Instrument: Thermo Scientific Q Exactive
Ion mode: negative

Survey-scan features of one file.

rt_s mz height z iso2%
1026 157.053 4.0e5 - -
1026 458.967 2.8e5 - -
1026 306.919 1.0e5 - -
1026 616.909 8.4e4 - -
1026 514.876 8.2e4 - -
1026 526.917 8.0e4 - -
1026 141.124 7.3e4 - -
1026 144.975 3.8e5 - -
1026 248.961 1.2e5 - -
1027 131.083 4.1e5 - -
1027 380.935 3.4e5 - -
1027 376.907 3.2e5 - -
1027 322.000 3.2e5 - -
1027 490.915 2.9e5 - -
1027 101.981 2.9e5 - -
1027 99.038 2.7e5 - -
1027 240.947 2.1e5 - -
1027 556.887 1.7e5 - -
1027 428.940 1.5e5 - -
1027 247.107 1.4e5 - -
1027 564.931 1.3e5 - -
1027 452.902 1.2e5 - -
1027 232.925 1.2e5 - -
1027 263.150 1.0e5 - -
1027 97.000 7.8e4 - -
1027 144.111 7.8e4 - -
1027 138.970 6.4e4 - -
1027 95.010 6.2e4 - -
1027 458.910 2.8e5 - -
1027 361.993 2.6e5 - -
1027 462.938 1.8e5 - -
1027 402.917 1.5e5 - -
1027 354.925 1.4e5 - -
1027 544.940 1.3e5 - -
1027 95.025 1.1e5 - -
1027 484.919 1.1e5 - -
1027 388.922 1.0e5 - -
1027 580.848 7.6e4 - -
1027 141.091 3.7e4 - -
1028 98.975 2.8e5 - -
1028 130.060 2.0e5 - -
1028 232.965 1.5e5 - -
1028 510.943 1.5e5 - -
1028 101.011 1.4e5 - -
1028 646.934 1.2e5 - -
1028 566.923 1.1e5 - -
1028 510.962 1.1e5 - -
1028 235.953 8.8e4 - -
1028 96.939 8.2e4 - -
1028 524.938 3.7e5 - -
1028 572.918 2.6e5 - -
1028 362.988 2.6e5 - -
1028 654.921 2.0e5 - -
1028 548.899 1.9e5 - -
1028 232.979 1.8e5 - -
1028 436.928 1.6e5 - -
1028 712.905 1.2e5 - -
1028 496.949 8.5e4 - -
1028 405.005 6.2e4 - -
1029 533.986 2.5e5 - -
1029 280.985 1.9e5 - -
1029 428.959 1.6e5 - -
1029 444.991 1.6e5 - -
1029 564.874 1.4e5 - -
1029 630.903 1.2e5 - -
1029 503.934 9.6e4 - -
1029 299.006 8.9e4 - -
1029 511.026 7.3e4 - -
1030 606.942 3.8e5 - -
1030 304.940 3.5e5 - -
1030 141.033 3.2e5 - -
1030 674.951 2.5e5 - -
1030 156.998 1.7e5 - -
1030 575.988 1.4e5 - -
1030 451.975 1.2e5 - -
1030 369.972 1.2e5 - -
1030 156.005 1.2e5 - -
1030 173.957 1.2e5 - -
1030 280.969 1.0e5 - -
1030 802.896 9.7e4 - -
1030 467.957 9.5e4 - -
1030 386.949 8.2e4 - -
1030 533.977 6.2e4 - -
1030 540.913 4.1e5 - -
1030 638.890 1.9e5 - -
1030 500.977 1.7e5 - -
1030 491.952 1.6e5 - -
1030 646.877 1.6e5 - -
1030 353.949 1.5e5 - -
1030 532.954 1.5e5 - -
1030 720.893 1.4e5 - -
1030 84.991 1.3e5 - -
1030 690.924 9.6e4 - -
1030 517.946 6.0e4 - -
1031 322.995 3.0e5 - -
1031 493.985 2.8e5 - -
1031 427.965 2.6e5 - -
1031 592.947 2.0e5 - -
1031 518.931 1.8e5 - -
1031 330.964 1.6e5 - -
